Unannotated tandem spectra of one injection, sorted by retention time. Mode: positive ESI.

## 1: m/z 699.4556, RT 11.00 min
abundant (>30%) at m/z 434.1683.
less abundant (5-30%) at m/z 435.1588,681.4774.
low abundance (<5%) at m/z 345.1360,433.6966,554.8036,636.2742,638.3405,682.2374,682.4552.

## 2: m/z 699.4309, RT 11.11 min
abundant (>30%) at m/z 434.1738.
less abundant (5-30%) at m/z 435.1592,444.2393,681.3632,682.4433.
low abundance (<5%) at m/z 445.3045,636.1926,637.2786,680.2382,681.5300.

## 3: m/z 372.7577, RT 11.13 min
abundant (>30%) at m/z 259.0050,268.2421,283.2259,328.2704,353.2383,354.1890,355.0757.
less abundant (5-30%) at m/z 269.7416,311.1307,335.1569.

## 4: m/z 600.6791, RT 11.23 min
abundant (>30%) at m/z 564.4222,565.4393,582.4098.
less abundant (5-30%) at m/z 546.4473,547.4308,548.4053,566.5145,583.3867.
low abundance (<5%) at m/z 584.3929.

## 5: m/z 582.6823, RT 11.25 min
abundant (>30%) at m/z 546.4309,564.4120.
less abundant (5-30%) at m/z 547.4277,565.3987.
low abundance (<5%) at m/z 476.3696,494.3143,548.3679,563.3953,566.4803.

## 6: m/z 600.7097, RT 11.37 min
abundant (>30%) at m/z 564.4319,565.3738,582.3937,583.4070.
less abundant (5-30%) at m/z 341.1222,546.4243,547.4990,566.3564,582.7719,584.4144.

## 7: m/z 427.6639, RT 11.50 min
abundant (>30%) at m/z 311.2726,409.2722.
less abundant (5-30%) at m/z 267.1337,285.1653,301.1784,303.1485,381.3171,382.1107,408.2920,410.2399.

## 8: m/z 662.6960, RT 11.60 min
abundant (>30%) at m/z 336.1241,449.2244,549.2235.
less abundant (5-30%) at m/z 218.1009,236.0728,337.1561,354.1486,450.2163,550.2502.
low abundance (<5%) at m/z 338.1260.

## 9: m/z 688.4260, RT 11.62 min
abundant (>30%) at m/z 472.1736,474.1547,475.2386,600.1730,641.3326.
less abundant (5-30%) at m/z 412.1797,414.1989,456.1753,540.1844,628.2604.

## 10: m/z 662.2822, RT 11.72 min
abundant (>30%) at m/z 287.1287,336.1387,344.1072,456.1555,472.1642,473.1792,474.1867,549.2343,600.1973.
less abundant (5-30%) at m/z 475.1786.

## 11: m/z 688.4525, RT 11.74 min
abundant (>30%) at m/z 472.1919,474.1761,600.2241,640.2726,641.3094,642.3188,643.2441,668.4327,669.3861,671.2122.

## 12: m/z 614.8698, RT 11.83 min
abundant (>30%) at m/z 578.4203,579.4180,596.4288.
less abundant (5-30%) at m/z 560.3969,561.3623,562.4667,597.4021,598.3621.
low abundance (<5%) at m/z 561.5505,580.4000.

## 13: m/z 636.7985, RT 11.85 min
abundant (>30%) at m/z 363.2762,396.2394,618.4329.
less abundant (5-30%) at m/z 234.9379,364.2486,378.2045,397.2119,406.1970,424.2483,619.4122.

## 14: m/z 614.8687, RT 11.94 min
abundant (>30%) at m/z 560.4656,578.4626,579.4210,596.4259,597.3981.
less abundant (5-30%) at m/z 561.4403,580.5055.
low abundance (<5%) at m/z 562.4353,595.4196,598.3885.

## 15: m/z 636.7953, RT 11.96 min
abundant (>30%) at m/z 363.2108,396.3204,617.3777,618.3977.
less abundant (5-30%) at m/z 378.2209,397.3275,406.2308,411.1382,619.3925,620.4193.

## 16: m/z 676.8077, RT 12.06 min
abundant (>30%) at m/z 336.1490,350.1657,463.2295,549.2581,563.2639.
less abundant (5-30%) at m/z 218.0970,337.1660,449.2368,550.3212,564.2366.

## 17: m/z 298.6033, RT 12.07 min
abundant (>30%) at m/z 254.2050.
less abundant (5-30%) at m/z 158.9492,163.1156,227.0532,238.2718,245.2106,261.1977,279.0869,280.1992,281.2355.

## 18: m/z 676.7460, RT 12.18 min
abundant (>30%) at m/z 336.1194,350.1488,463.2776,549.2188,563.2455.
less abundant (5-30%) at m/z 218.0709,337.1703,449.1758,481.2095,564.2950.

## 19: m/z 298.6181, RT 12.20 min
abundant (>30%) at m/z 111.1107,159.0841,226.1157,279.0737,280.2425,282.2924.
less abundant (5-30%) at m/z 199.0531,256.2406,261.1782,281.2720.

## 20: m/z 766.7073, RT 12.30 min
abundant (>30%) at m/z 287.1261,344.1156,456.2029,473.1990,474.1913,542.2574,706.3623.
less abundant (5-30%) at m/z 458.1538,472.1989,602.2299.

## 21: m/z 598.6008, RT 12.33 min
abundant (>30%) at m/z 562.4691,563.4423,580.4469.
less abundant (5-30%) at m/z 544.4604,545.4622,581.4469.
low abundance (<5%) at m/z 340.2855,564.4501,581.0560,582.4425.

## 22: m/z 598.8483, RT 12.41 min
abundant (>30%) at m/z 562.4677,563.4670,580.4334.
less abundant (5-30%) at m/z 544.4221,545.4443,564.3866,581.4337.
low abundance (<5%) at m/z 340.2888,546.3921,582.4611.

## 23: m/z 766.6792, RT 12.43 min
abundant (>30%) at m/z 456.1680,473.1605,474.2050,706.3732,707.3926.
less abundant (5-30%) at m/z 287.0987,344.0743,414.2040,457.1948,542.2154.

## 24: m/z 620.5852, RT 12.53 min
abundant (>30%) at m/z 347.3260,380.2307,431.2406,485.1364,499.2903,589.4963,601.2209,602.1504,603.3534,604.5303.

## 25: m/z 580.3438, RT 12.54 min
abundant (>30%) at m/z 562.4202.
less abundant (5-30%) at m/z 235.1511,281.1205,307.2380,340.2787,435.2577,544.3869,560.3856,563.4243,575.2806.

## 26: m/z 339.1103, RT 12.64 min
abundant (>30%) at m/z 321.2346.
less abundant (5-30%) at m/z 171.0132,198.9460,223.0663,225.0016,238.9843,241.0161,253.0027,265.2251,303.1976.

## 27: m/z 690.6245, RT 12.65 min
abundant (>30%) at m/z 336.1175,350.1676,410.1389,563.2628,577.3080.
less abundant (5-30%) at m/z 232.1029,351.1338,411.1810,463.2533,564.3112.

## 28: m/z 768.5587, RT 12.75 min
abundant (>30%) at m/z 456.1821,473.1537,474.1651,708.3936.
less abundant (5-30%) at m/z 287.1246,344.0896,458.1400,472.1800,542.2538,709.3701.

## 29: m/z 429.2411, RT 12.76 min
abundant (>30%) at m/z 383.2983,393.2612,411.2743.
less abundant (5-30%) at m/z 269.1974,285.1533,287.2111,315.1559,365.3155,394.2772,412.2595.

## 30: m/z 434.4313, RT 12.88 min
abundant (>30%) at m/z 123.0739,170.0956,191.1266,198.0545,219.0941,220.0928,345.0879,374.1653.
less abundant (5-30%) at m/z 173.0838,395.2159.

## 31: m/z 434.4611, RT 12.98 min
abundant (>30%) at m/z 123.0867,170.0800,191.0242,198.0904,219.0864,345.2070,374.1778,415.2103.
less abundant (5-30%) at m/z 177.1011,416.1877.

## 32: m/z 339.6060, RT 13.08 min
abundant (>30%) at m/z 303.2867,321.2892.
less abundant (5-30%) at m/z 213.1685,227.1724,241.1602,255.1809,269.1667,283.2511,304.1947,322.2809.

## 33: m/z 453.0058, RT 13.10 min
abundant (>30%) at m/z 309.1478,312.3450,313.3556,325.1487,411.1702,413.2193,431.8156,432.3258.
less abundant (5-30%) at m/z 295.1551,433.9608.

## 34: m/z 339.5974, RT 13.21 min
abundant (>30%) at m/z 303.2734,321.2430.
less abundant (5-30%) at m/z 155.1735,186.2159,208.2407,212.1963,255.0893,269.1705,320.2008,322.2951.

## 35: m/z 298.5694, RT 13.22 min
abundant (>30%) at m/z 107.0846,227.2406,243.2211,263.0417,281.1767.
less abundant (5-30%) at m/z 127.9281,189.0218,203.1784,279.2719,282.2406.

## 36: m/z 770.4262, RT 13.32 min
abundant (>30%) at m/z 287.0940,344.1225,456.2236,458.1651,472.1672,473.0985,474.1713,602.2233,710.3795.
less abundant (5-30%) at m/z 457.2007.

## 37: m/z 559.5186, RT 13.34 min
abundant (>30%) at m/z 439.3359.
less abundant (5-30%) at m/z 440.3505,479.3195,480.3606.
low abundance (<5%) at m/z 344.0423,347.2238,391.2353,455.3320,471.2223,541.3074.

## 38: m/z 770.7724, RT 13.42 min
abundant (>30%) at m/z 287.1137,344.1045,456.1913,472.2061,473.1714,474.1819,542.2478,602.2035.
less abundant (5-30%) at m/z 414.2436,710.4150.

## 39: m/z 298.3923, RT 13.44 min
abundant (>30%) at m/z 207.1471,217.2115,223.1467,239.0537,261.0845,279.1465.
less abundant (5-30%) at m/z 112.8731,180.0217,229.1466,281.0528.

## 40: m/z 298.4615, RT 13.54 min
abundant (>30%) at m/z 144.9904,149.1468,179.0768,197.2092,209.0645,254.2700,262.1553,269.1786,279.2245,280.9593.

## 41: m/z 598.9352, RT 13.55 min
abundant (>30%) at m/z 562.4110,580.4226,581.4232.
less abundant (5-30%) at m/z 563.4106,564.4786,579.4277,582.4155,596.9747.
low abundance (<5%) at m/z 544.4119,581.0323.

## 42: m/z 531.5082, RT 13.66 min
abundant (>30%) at m/z 195.1019,251.0689.
less abundant (5-30%) at m/z 196.1376,248.1013,252.0824,337.2220,348.9284,359.2385,513.2805,514.3431.

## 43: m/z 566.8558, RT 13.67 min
abundant (>30%) at m/z 341.3244,387.2134,387.7069,388.2142.
less abundant (5-30%) at m/z 342.3407,385.7620,388.6838,415.2152,507.1920.
low abundance (<5%) at m/z 492.2686.

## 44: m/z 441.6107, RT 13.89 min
abundant (>30%) at m/z 189.2072,205.1686,215.1499,233.2319,247.1608,259.2004,263.2305,287.2458,405.3142,423.3779.

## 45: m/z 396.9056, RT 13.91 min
abundant (>30%) at m/z 269.1825,293.2115,311.2054,377.3015.
less abundant (5-30%) at m/z 251.1789,271.1595,307.1763,312.1617,325.2016,378.2923.

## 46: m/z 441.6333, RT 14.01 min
abundant (>30%) at m/z 423.3132,424.2919.
less abundant (5-30%) at m/z 145.1676,200.1364,203.0829,235.0457,271.1054,309.1193,327.2061,395.2501.

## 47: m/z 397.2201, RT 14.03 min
abundant (>30%) at m/z 251.1279,269.1550,293.1727,311.1467,312.2269,377.2680,378.2603.
less abundant (5-30%) at m/z 253.2235,297.1726,325.2411.

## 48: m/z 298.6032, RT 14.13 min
abundant (>30%) at m/z 122.9280,179.1156,213.0842,240.3031,241.1736,253.1154,256.1778,263.1782,279.1634.
less abundant (5-30%) at m/z 282.2411.

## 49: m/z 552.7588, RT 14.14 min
abundant (>30%) at m/z 296.2782.
less abundant (5-30%) at m/z 282.2232,297.2453,300.2615,477.2979,534.4438,535.5459.
low abundance (<5%) at m/z 283.2187,301.2245,478.3670.

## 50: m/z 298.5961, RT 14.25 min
abundant (>30%) at m/z 100.1152,138.8719,158.1146,199.0844,227.0829.
less abundant (5-30%) at m/z 135.1399,237.0417,239.1471,268.9241.

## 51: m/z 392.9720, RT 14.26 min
abundant (>30%) at m/z 148.9986,166.9855,279.0411.
less abundant (5-30%) at m/z 113.0407,149.9941,260.1471,260.7408,261.7503,281.1487,375.4618.

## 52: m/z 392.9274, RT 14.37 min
abundant (>30%) at m/z 148.9825,279.0437.
less abundant (5-30%) at m/z 113.1455,150.0099,167.0297,268.0792,278.7589,281.1564,373.2253,375.3394.

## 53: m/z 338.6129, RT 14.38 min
abundant (>30%) at m/z 303.2843,321.2651.
less abundant (5-30%) at m/z 111.1130,121.0993,135.1379,149.1195,205.1839,254.2746,304.2773,322.3078.

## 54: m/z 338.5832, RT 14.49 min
abundant (>30%) at m/z 303.3145,321.2934.
less abundant (5-30%) at m/z 135.1181,149.1009,177.1347,191.1833,219.2262,240.2294,254.2724,304.2177.

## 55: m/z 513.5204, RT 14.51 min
abundant (>30%) at m/z 479.3307,495.3521.
less abundant (5-30%) at m/z 283.1501,298.3376,327.1431,413.2366,451.2143,467.3318,477.4009,496.3319.

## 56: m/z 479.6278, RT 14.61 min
abundant (>30%) at m/z 197.0723.
less abundant (5-30%) at m/z 198.0633,215.0885,375.3780,420.2113,433.3208,435.2524,461.2160,462.3493,463.4036.

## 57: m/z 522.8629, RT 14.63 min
abundant (>30%) at m/z 270.3330,297.1754,465.3436.
less abundant (5-30%) at m/z 208.2006,296.3386,441.1849,503.5292,504.2708,505.2091,506.3798.

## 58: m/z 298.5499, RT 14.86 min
abundant (>30%) at m/z 253.0882,279.1486.
less abundant (5-30%) at m/z 100.0972,186.0838,254.1157,281.2095.
low abundance (<5%) at m/z 106.1459,280.3335.

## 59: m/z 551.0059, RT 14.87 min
abundant (>30%) at m/z 298.3433,535.3650.
less abundant (5-30%) at m/z 296.3309,299.1476,299.3510,465.1638,505.2847,532.4860.
low abundance (<5%) at m/z 379.2568,531.3964.

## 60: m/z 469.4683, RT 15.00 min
abundant (>30%) at m/z 283.1311,451.2923,452.2969.
less abundant (5-30%) at m/z 172.0304,239.1004,259.1158,413.1171,422.2077,425.3183,450.3045.

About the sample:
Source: Fungi
Mass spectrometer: amaZon X
Preparation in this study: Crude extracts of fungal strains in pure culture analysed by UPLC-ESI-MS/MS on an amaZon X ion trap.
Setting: root endosphere isolate
Method: UPLC-ESI-MS/MS, amaZon X
Material: crude extract of pure fungal culture
Dataset: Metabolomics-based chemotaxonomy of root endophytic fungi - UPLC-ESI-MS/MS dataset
